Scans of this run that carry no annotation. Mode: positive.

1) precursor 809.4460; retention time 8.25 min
809.450 <100>
587.470 <22>
585.445 <7>
583.252 <5>
582.246 <4>
581.237 <18>
556.219 <5>
555.215 <19>
413.173 <4>
351.158 <4>
329.016 <6>
209.098 <4>
184.053 <9>

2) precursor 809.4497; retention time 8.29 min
809.451 <100>
807.405 <5>
588.620 <3>
588.465 <3>
587.463 <15>
585.447 <5>
582.242 <5>
581.234 <10>
555.223 <30>
381.170 <4>
257.237 <4>
195.072 <4>
193.065 <4>
184.052 <9>

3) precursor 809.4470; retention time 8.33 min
809.449 <100>
807.443 <7>
736.389 <4>
588.463 <4>
587.463 <5>
581.239 <9>
556.220 <7>
555.221 <15>
197.058 <8>
184.051 <5>
123.011 <4>

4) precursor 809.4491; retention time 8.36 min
809.447 <100>
587.466 <6>
585.438 <5>
583.242 <4>
582.237 <5>
581.235 <14>
556.236 <4>
555.221 <17>
299.186 <5>
270.970 <4>
248.981 <4>

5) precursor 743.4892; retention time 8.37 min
743.500 <5>
664.457 <7>
663.451 <6>
607.395 <6>
599.489 <5>
571.475 <6>
569.453 <4>
552.340 <10>
551.333 <8>
549.484 <13>
548.469 <4>
547.471 <7>
496.265 <5>
495.255 <12>
487.241 <4>
415.213 <7>
253.089 <4>
209.059 <4>
194.980 <100>
137.028 <6>
121.070 <5>

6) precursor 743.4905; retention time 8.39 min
743.486 <10>
741.453 <7>
741.366 <4>
663.447 <4>
607.422 <6>
571.459 <12>
569.453 <4>
551.324 <13>
550.486 <6>
549.482 <12>
547.475 <5>
496.262 <3>
495.267 <10>
293.127 <4>
267.105 <5>
237.204 <4>
237.089 <4>
195.986 <6>
194.980 <100>
184.050 <4>
153.098 <4>
123.010 <4>

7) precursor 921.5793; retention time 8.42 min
921.573 <26>
890.562 <18>
889.549 <21>
877.594 <34>
862.552 <14>
861.559 <28>
644.274 <14>
643.272 <27>
642.269 <17>
612.249 <25>
611.250 <68>
610.241 <37>
608.254 <17>
600.285 <33>
599.284 <100>
598.279 <75>
584.260 <41>
583.255 <90>
582.241 <34>
567.257 <31>
539.260 <17>
523.234 <33>

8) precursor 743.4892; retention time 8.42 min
743.497 <4>
741.538 <4>
663.448 <10>
607.384 <8>
572.489 <3>
571.462 <3>
569.450 <4>
551.315 <6>
550.496 <4>
549.486 <13>
548.475 <3>
547.470 <11>
496.273 <7>
495.268 <4>
487.236 <8>
439.202 <6>
395.160 <3>
369.179 <3>
353.145 <4>
194.980 <100>
155.045 <4>
80.011 <6>

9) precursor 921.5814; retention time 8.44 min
921.580 <25>
890.563 <16>
889.558 <20>
878.594 <17>
877.598 <30>
862.564 <14>
861.566 <25>
643.274 <14>
642.265 <22>
612.247 <15>
611.249 <67>
610.242 <48>
600.288 <29>
599.286 <100>
598.275 <57>
584.254 <42>
583.255 <70>
582.244 <36>
567.266 <14>
566.253 <23>
524.237 <14>
523.242 <24>

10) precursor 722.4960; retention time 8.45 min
686.439 <9>
685.438 <49>
665.464 <6>
664.457 <20>
663.456 <54>
610.392 <4>
609.398 <14>
608.398 <29>
607.390 <84>
552.329 <45>
551.325 <98>
550.490 <4>
549.485 <29>
547.469 <11>
522.455 <5>
496.271 <36>
495.263 <100>
440.197 <11>
439.199 <18>
384.164 <4>
383.130 <5>
313.256 <4>

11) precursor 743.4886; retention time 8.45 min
743.490 <10>
741.468 <4>
741.406 <5>
663.458 <5>
608.393 <6>
607.390 <6>
571.473 <11>
551.324 <7>
550.480 <6>
549.489 <14>
548.466 <5>
547.468 <4>
496.257 <5>
495.262 <7>
487.246 <4>
367.169 <4>
311.247 <4>
219.187 <4>
195.077 <4>
194.981 <100>
137.101 <7>
80.012 <7>

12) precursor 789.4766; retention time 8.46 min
789.473 <12>
787.466 <29>
663.454 <16>
617.472 <18>
608.387 <14>
607.388 <21>
564.461 <20>
563.461 <77>
562.451 <51>
561.446 <100>
552.331 <15>
551.329 <33>
551.255 <9>
496.264 <8>
495.256 <12>
479.207 <13>
439.212 <9>
325.223 <20>
209.063 <9>
194.980 <53>
124.056 <41>
122.063 <9>

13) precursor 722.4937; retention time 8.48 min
686.445 <6>
685.438 <40>
665.452 <3>
664.459 <12>
663.456 <40>
609.392 <11>
608.397 <35>
607.394 <80>
553.351 <5>
552.328 <24>
551.326 <97>
550.492 <5>
549.487 <14>
548.474 <4>
547.468 <6>
497.271 <7>
496.266 <29>
495.263 <100>
440.203 <9>
439.203 <12>
237.204 <4>
97.066 <3>

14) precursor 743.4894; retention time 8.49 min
743.479 <6>
741.453 <6>
663.455 <7>
607.393 <11>
571.478 <4>
569.457 <5>
552.317 <4>
551.324 <5>
550.504 <4>
549.491 <15>
548.472 <7>
547.471 <15>
495.254 <7>
439.195 <4>
403.192 <5>
239.225 <4>
237.201 <5>
195.985 <4>
194.980 <100>
192.963 <4>
123.015 <4>
80.011 <6>

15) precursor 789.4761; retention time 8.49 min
789.475 <10>
787.470 <18>
663.449 <13>
617.455 <7>
608.393 <10>
607.391 <14>
564.467 <23>
563.461 <67>
562.453 <33>
561.447 <100>
551.326 <31>
496.265 <7>
495.257 <14>
479.206 <9>
354.258 <7>
325.224 <13>
285.226 <12>
230.982 <7>
194.980 <52>
127.094 <11>
124.055 <29>
122.063 <12>

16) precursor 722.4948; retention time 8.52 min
686.453 <5>
685.437 <25>
664.461 <13>
663.453 <29>
610.394 <2>
609.397 <6>
608.396 <26>
607.388 <63>
553.340 <5>
552.334 <43>
551.327 <100>
550.492 <3>
549.487 <12>
548.464 <6>
547.472 <7>
497.265 <8>
496.267 <29>
495.261 <84>
441.200 <5>
440.199 <6>
439.196 <16>
383.138 <3>

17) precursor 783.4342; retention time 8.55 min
783.434 <100>
781.408 <5>
780.558 <3>
664.455 <4>
663.454 <8>
607.391 <16>
562.444 <3>
561.448 <27>
557.229 <4>
556.226 <6>
555.221 <29>
551.323 <14>
551.257 <5>
495.264 <12>
351.249 <4>
329.012 <4>
319.148 <3>
270.972 <3>
184.051 <8>
124.056 <17>
122.066 <38>
118.091 <5>

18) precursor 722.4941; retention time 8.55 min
685.435 <24>
665.448 <5>
664.455 <25>
663.462 <37>
609.399 <8>
608.397 <32>
607.390 <83>
553.329 <9>
552.328 <29>
551.327 <100>
550.487 <6>
549.487 <18>
548.476 <6>
547.466 <10>
497.268 <8>
496.268 <36>
495.263 <94>
441.205 <4>
440.206 <4>
439.196 <18>
207.104 <3>
135.088 <4>

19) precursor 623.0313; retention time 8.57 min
623.032 <100>
558.014 <35>
541.004 <13>
540.004 <87>
477.984 <31>
475.990 <21>
457.977 <5>
455.982 <24>
415.964 <12>
413.966 <15>
393.961 <21>
371.957 <5>
353.944 <5>
351.951 <6>
333.937 <5>
331.943 <13>
309.937 <6>
291.924 <4>
290.913 <5>
289.929 <11>
287.932 <5>
125.961 <6>

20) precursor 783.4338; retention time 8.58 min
783.434 <100>
781.436 <4>
664.451 <4>
663.459 <10>
608.395 <6>
607.394 <15>
562.450 <6>
561.445 <36>
559.419 <4>
556.223 <7>
555.223 <29>
552.330 <4>
551.324 <15>
496.270 <4>
495.262 <13>
270.969 <6>
184.050 <14>
124.056 <23>
123.069 <3>
122.065 <32>
118.093 <5>
107.041 <3>

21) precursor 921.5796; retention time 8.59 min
921.585 <33>
890.560 <17>
889.557 <23>
878.586 <15>
877.592 <30>
862.568 <17>
861.562 <25>
644.282 <15>
643.284 <18>
612.254 <21>
611.250 <67>
610.244 <37>
600.287 <34>
599.286 <100>
598.276 <73>
585.265 <12>
584.255 <31>
583.255 <84>
582.244 <18>
567.256 <22>
539.264 <14>
523.235 <11>

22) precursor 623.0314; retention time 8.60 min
623.033 <100>
602.027 <4>
559.014 <5>
558.013 <37>
541.008 <10>
540.002 <93>
478.983 <5>
477.986 <40>
475.987 <22>
457.975 <6>
455.982 <20>
415.965 <17>
413.971 <16>
411.969 <4>
395.958 <4>
393.962 <17>
351.944 <6>
331.942 <10>
289.931 <5>
274.919 <4>

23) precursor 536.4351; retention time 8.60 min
363.160 <65>
307.095 <37>
282.264 <65>
267.194 <36>
203.158 <32>
197.110 <43>
195.096 <39>
183.094 <31>
177.138 <34>
175.124 <36>
173.108 <42>
171.093 <46>
159.090 <41>
157.074 <72>
149.106 <34>
147.088 <40>
145.073 <100>
133.070 <56>
121.071 <37>
119.054 <70>
107.052 <40>
105.036 <35>

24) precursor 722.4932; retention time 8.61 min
685.436 <14>
665.458 <7>
664.457 <16>
663.454 <38>
609.404 <8>
608.393 <35>
607.390 <72>
553.337 <6>
552.326 <37>
551.326 <98>
550.491 <4>
549.482 <13>
548.485 <2>
547.468 <9>
521.434 <3>
497.267 <4>
496.265 <39>
495.261 <100>
440.199 <3>
439.201 <16>
383.141 <3>
184.057 <3>

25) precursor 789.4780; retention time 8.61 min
789.481 <14>
787.469 <13>
664.462 <8>
663.456 <16>
617.451 <7>
608.392 <15>
607.392 <30>
564.467 <33>
563.463 <100>
562.449 <28>
561.448 <64>
552.328 <14>
551.323 <27>
551.249 <7>
496.264 <12>
495.260 <26>
439.194 <6>
351.240 <7>
325.224 <22>
194.979 <27>
125.061 <8>
124.056 <53>

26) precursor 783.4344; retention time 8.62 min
783.433 <100>
664.470 <3>
663.455 <9>
608.399 <6>
607.388 <18>
577.268 <4>
562.453 <6>
561.448 <32>
556.223 <10>
555.220 <30>
552.324 <8>
551.329 <19>
495.263 <13>
439.194 <3>
351.238 <4>
325.227 <6>
270.969 <4>
184.049 <19>
125.058 <5>
124.056 <30>
122.065 <35>
118.091 <3>

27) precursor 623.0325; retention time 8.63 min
623.032 <100>
559.024 <4>
558.015 <31>
541.009 <12>
540.004 <91>
477.985 <31>
475.989 <19>
457.977 <5>
455.982 <17>
415.967 <13>
413.969 <17>
395.957 <4>
393.962 <16>
373.955 <6>
353.944 <5>
352.935 <5>
351.950 <8>
331.941 <10>
329.948 <5>
311.938 <4>
289.927 <5>
269.922 <5>

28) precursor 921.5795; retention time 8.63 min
921.577 <32>
890.552 <15>
889.549 <27>
878.590 <27>
877.591 <36>
862.554 <13>
861.557 <19>
643.279 <17>
642.270 <19>
612.250 <13>
611.247 <54>
610.249 <19>
600.287 <30>
599.285 <97>
598.276 <67>
585.258 <12>
584.258 <39>
583.254 <100>
582.246 <29>
567.253 <20>
539.263 <13>
523.231 <16>

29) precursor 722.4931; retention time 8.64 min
685.440 <8>
665.464 <4>
664.456 <16>
663.455 <36>
609.399 <8>
608.396 <29>
607.392 <84>
553.340 <8>
552.328 <32>
551.327 <100>
550.497 <4>
549.488 <16>
548.470 <5>
547.466 <6>
497.270 <7>
496.268 <30>
495.262 <100>
440.201 <8>
439.197 <23>
383.132 <6>
312.248 <3>
95.049 <3>

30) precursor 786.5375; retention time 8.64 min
784.436 <54>
783.433 <100>
664.461 <14>
663.458 <36>
608.397 <24>
607.395 <35>
564.467 <32>
563.462 <87>
562.454 <32>
561.448 <86>
556.220 <19>
555.219 <40>
552.331 <25>
551.328 <60>
551.245 <11>
496.274 <10>
495.262 <40>
351.237 <13>
325.221 <16>
194.978 <15>
124.056 <94>
122.065 <85>

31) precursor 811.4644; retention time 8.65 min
811.464 <100>
809.451 <56>
590.482 <9>
589.476 <41>
588.464 <7>
587.463 <15>
585.443 <6>
584.248 <4>
583.249 <16>
581.236 <6>
579.283 <4>
577.266 <8>
556.225 <4>
555.215 <14>
353.260 <5>
351.245 <5>
341.047 <3>
329.021 <4>
273.169 <3>
270.972 <4>
184.048 <4>
146.128 <3>

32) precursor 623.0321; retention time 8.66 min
623.032 <100>
558.014 <31>
541.005 <12>
540.004 <91>
477.984 <37>
475.989 <24>
457.975 <6>
455.981 <19>
415.965 <13>
413.968 <11>
393.961 <22>
373.957 <4>
353.946 <4>
351.950 <7>
349.951 <4>
333.938 <3>
331.942 <11>
329.947 <4>
290.913 <4>
289.927 <7>
287.932 <3>
269.920 <5>

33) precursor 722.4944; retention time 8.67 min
685.441 <5>
665.457 <6>
664.458 <17>
663.455 <37>
609.402 <4>
608.394 <26>
607.392 <70>
553.334 <4>
552.330 <33>
551.326 <100>
550.491 <5>
549.486 <16>
548.480 <7>
547.469 <10>
497.266 <7>
496.265 <32>
495.262 <83>
440.202 <10>
439.200 <15>
383.128 <3>
237.203 <3>
97.068 <4>

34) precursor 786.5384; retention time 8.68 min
784.440 <55>
783.433 <100>
664.462 <15>
663.452 <16>
608.394 <16>
607.389 <31>
564.468 <21>
563.462 <93>
562.451 <24>
561.447 <47>
556.222 <24>
555.217 <34>
552.326 <16>
551.330 <38>
551.246 <11>
496.266 <14>
495.263 <28>
353.254 <12>
325.222 <12>
194.983 <15>
124.056 <50>
122.065 <48>

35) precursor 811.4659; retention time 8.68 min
811.464 <100>
809.449 <46>
590.478 <7>
589.477 <27>
587.463 <5>
585.433 <2>
584.256 <6>
583.249 <13>
581.232 <6>
579.284 <2>
577.274 <3>
556.221 <8>
555.219 <23>
521.450 <3>
353.253 <4>
351.238 <2>
329.005 <4>
273.164 <2>
270.969 <4>
198.952 <3>
184.049 <2>
146.127 <5>

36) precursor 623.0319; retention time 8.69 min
623.032 <87>
559.021 <7>
558.015 <34>
541.005 <12>
540.003 <100>
478.982 <6>
477.983 <40>
475.987 <27>
457.978 <7>
455.981 <17>
415.964 <14>
413.969 <17>
393.962 <28>
373.954 <5>
353.944 <6>
351.950 <9>
331.942 <12>
329.945 <5>
289.929 <8>
287.935 <6>
274.918 <5>
269.921 <5>

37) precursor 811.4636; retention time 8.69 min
811.465 <100>
809.449 <39>
808.440 <2>
590.483 <4>
589.483 <14>
587.469 <2>
585.255 <2>
584.258 <6>
583.251 <23>
582.234 <2>
581.238 <9>
577.255 <3>
556.219 <6>
555.215 <17>
521.454 <2>
351.242 <2>
329.014 <2>
288.987 <2>
270.973 <5>
198.947 <2>
197.055 <3>
184.053 <3>

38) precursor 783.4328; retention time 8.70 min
783.435 <100>
781.494 <2>
663.445 <2>
608.396 <2>
607.399 <2>
561.449 <7>
559.422 <2>
557.224 <5>
556.223 <11>
555.220 <37>
552.327 <2>
551.325 <2>
549.486 <2>
495.262 <4>
293.125 <2>
273.165 <3>
270.968 <4>
185.055 <2>
184.049 <30>
124.056 <7>
122.066 <21>
118.091 <9>

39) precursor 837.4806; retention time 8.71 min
837.478 <100>
835.463 <23>
783.424 <9>
585.243 <4>
584.252 <9>
583.253 <16>
582.224 <3>
581.232 <17>
580.230 <3>
184.051 <5>
173.054 <6>

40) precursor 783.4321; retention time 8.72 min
783.433 <100>
781.560 <1>
781.444 <2>
781.395 <1>
780.555 <2>
721.473 <2>
597.470 <1>
561.445 <3>
557.225 <4>
556.224 <8>
555.217 <34>
329.014 <3>
273.161 <3>
270.970 <3>
198.947 <1>
184.050 <13>
146.958 <2>
125.061 <1>
124.055 <3>
123.073 <4>
122.066 <18>
118.092 <5>

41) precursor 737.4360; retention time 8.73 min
737.437 <100>
735.418 <3>
735.320 <1>
663.393 <2>
597.495 <2>
547.472 <4>
510.222 <1>
509.218 <5>
487.236 <7>
483.205 <4>
461.218 <3>
435.178 <3>
413.205 <1>
409.162 <2>
299.184 <4>
273.164 <3>
216.965 <16>
199.955 <2>
198.952 <68>
194.980 <9>
193.062 <2>
176.968 <3>

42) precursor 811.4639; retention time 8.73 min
811.463 <100>
809.449 <52>
808.437 <3>
589.485 <2>
584.255 <2>
583.249 <13>
582.232 <3>
581.236 <4>
557.230 <1>
556.222 <5>
555.220 <14>
509.223 <3>
483.181 <2>
437.205 <2>
435.183 <2>
347.183 <4>
301.197 <2>
299.183 <2>
274.164 <1>
270.971 <2>
216.963 <4>
198.952 <33>

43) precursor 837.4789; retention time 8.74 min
837.481 <100>
835.466 <25>
834.452 <9>
833.448 <5>
783.435 <16>
766.399 <6>
754.425 <5>
714.423 <6>
695.468 <7>
583.251 <9>
582.240 <7>
581.237 <11>
421.220 <5>
198.951 <10>
197.052 <6>
173.053 <6>
123.014 <5>

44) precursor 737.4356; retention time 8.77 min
737.437 <100>
735.426 <6>
734.481 <2>
663.382 <2>
519.255 <2>
509.213 <7>
487.239 <10>
483.205 <5>
461.216 <5>
435.183 <2>
409.172 <3>
299.182 <3>
273.163 <3>
268.984 <6>
257.003 <3>
254.968 <4>
216.966 <8>
199.957 <5>
198.952 <74>
194.980 <3>
186.975 <3>
176.967 <3>

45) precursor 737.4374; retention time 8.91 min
737.432 <100>
735.427 <6>
550.489 <10>
549.483 <16>
548.467 <11>
547.468 <26>
509.218 <10>
487.239 <8>
437.199 <8>
409.168 <4>
311.242 <7>
273.166 <6>
268.983 <6>
237.202 <7>
236.113 <5>
230.918 <5>
216.966 <9>
198.953 <86>
194.979 <21>
184.050 <5>
124.905 <5>
104.960 <5>

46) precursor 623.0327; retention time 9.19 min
623.032 <88>
559.017 <5>
558.015 <29>
541.006 <12>
540.004 <100>
478.986 <6>
477.984 <37>
475.990 <24>
457.977 <7>
455.982 <20>
415.964 <13>
413.970 <13>
395.956 <5>
393.964 <26>
351.949 <5>
333.935 <5>
331.940 <12>
329.946 <7>
290.914 <5>
289.930 <7>
269.922 <6>
204.951 <5>

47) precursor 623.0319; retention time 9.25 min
623.031 <89>
559.019 <6>
558.014 <33>
541.008 <11>
540.003 <100>
478.983 <4>
477.984 <39>
475.990 <22>
457.980 <4>
455.981 <16>
415.965 <13>
413.969 <13>
393.961 <20>
353.947 <4>
351.949 <10>
331.942 <14>
329.946 <5>
309.941 <4>
290.914 <5>
289.929 <9>
269.922 <5>
125.961 <4>

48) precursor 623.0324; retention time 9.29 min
623.032 <97>
559.017 <4>
558.013 <35>
541.005 <11>
540.003 <100>
478.984 <5>
477.985 <31>
475.988 <20>
457.979 <7>
455.981 <19>
415.966 <14>
413.971 <14>
393.961 <20>
373.956 <4>
353.943 <4>
351.950 <11>
333.940 <5>
331.941 <14>
290.910 <4>
289.930 <6>
274.919 <4>
269.921 <4>

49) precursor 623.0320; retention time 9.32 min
623.032 <100>
559.014 <3>
558.014 <28>
541.005 <9>
540.003 <88>
477.984 <27>
475.987 <18>
457.978 <5>
455.984 <16>
415.966 <13>
413.971 <13>
395.955 <3>
393.963 <17>
373.956 <3>
353.944 <5>
351.948 <8>
331.941 <9>
289.930 <4>
269.920 <3>

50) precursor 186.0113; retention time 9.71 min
181.005 <43>
164.005 <10>
162.992 <27>
161.012 <5>
146.945 <7>
144.986 <5>
140.985 <24>
139.994 <10>
138.990 <100>
137.012 <10>
130.973 <5>
120.976 <42>
117.950 <8>
116.939 <7>
102.962 <12>
96.973 <9>

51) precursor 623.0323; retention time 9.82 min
623.032 <100>
559.017 <5>
558.016 <31>
541.009 <11>
540.004 <91>
478.988 <6>
477.985 <40>
475.989 <22>
457.980 <5>
455.982 <18>
415.964 <13>
413.971 <13>
393.962 <24>
373.955 <6>
353.945 <5>
351.949 <10>
333.937 <6>
331.942 <15>
309.938 <4>
289.930 <5>
287.933 <5>
125.960 <5>

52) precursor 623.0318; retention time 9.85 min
623.032 <98>
558.014 <32>
541.006 <10>
540.004 <100>
478.983 <6>
477.985 <38>
475.989 <24>
457.978 <6>
455.982 <18>
415.965 <13>
413.968 <15>
395.956 <4>
393.962 <25>
353.947 <4>
351.950 <8>
331.943 <9>
311.934 <4>
309.942 <4>
291.923 <4>
290.915 <5>
289.929 <7>
287.932 <4>

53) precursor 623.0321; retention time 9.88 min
623.032 <100>
558.014 <35>
541.006 <12>
540.004 <96>
478.986 <4>
477.984 <36>
475.988 <24>
457.980 <7>
455.980 <19>
415.965 <14>
413.969 <15>
395.961 <4>
393.961 <21>
391.965 <4>
353.944 <4>
351.949 <8>
333.938 <5>
331.942 <12>
311.936 <4>
291.925 <4>
290.914 <5>
289.930 <7>

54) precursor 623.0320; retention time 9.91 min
623.032 <100>
559.015 <4>
558.014 <32>
541.003 <8>
540.003 <91>
478.986 <5>
477.984 <35>
475.989 <17>
457.979 <6>
455.983 <19>
415.964 <11>
413.970 <12>
393.962 <22>
391.966 <3>
373.958 <4>
353.944 <4>
351.949 <8>
331.943 <13>
329.947 <3>
289.926 <7>
287.933 <4>
269.922 <3>

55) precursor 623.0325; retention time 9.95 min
623.033 <100>
558.014 <28>
541.006 <14>
540.004 <91>
478.985 <4>
477.984 <36>
475.988 <22>
457.978 <7>
455.983 <18>
415.964 <12>
413.970 <11>
395.958 <5>
393.962 <20>
373.954 <4>
353.944 <5>
351.950 <6>
331.941 <12>
329.946 <4>
289.928 <7>
287.933 <5>
269.923 <4>
245.920 <4>

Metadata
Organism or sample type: Pseudo-nitzschia multistriata
Acquired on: impact HD
Study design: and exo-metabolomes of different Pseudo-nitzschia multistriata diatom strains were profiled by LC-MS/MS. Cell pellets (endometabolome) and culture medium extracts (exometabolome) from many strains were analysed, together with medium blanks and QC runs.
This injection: material: cells (endometabolome)
Title: Pseudo-nitzschia multistriata
Tags: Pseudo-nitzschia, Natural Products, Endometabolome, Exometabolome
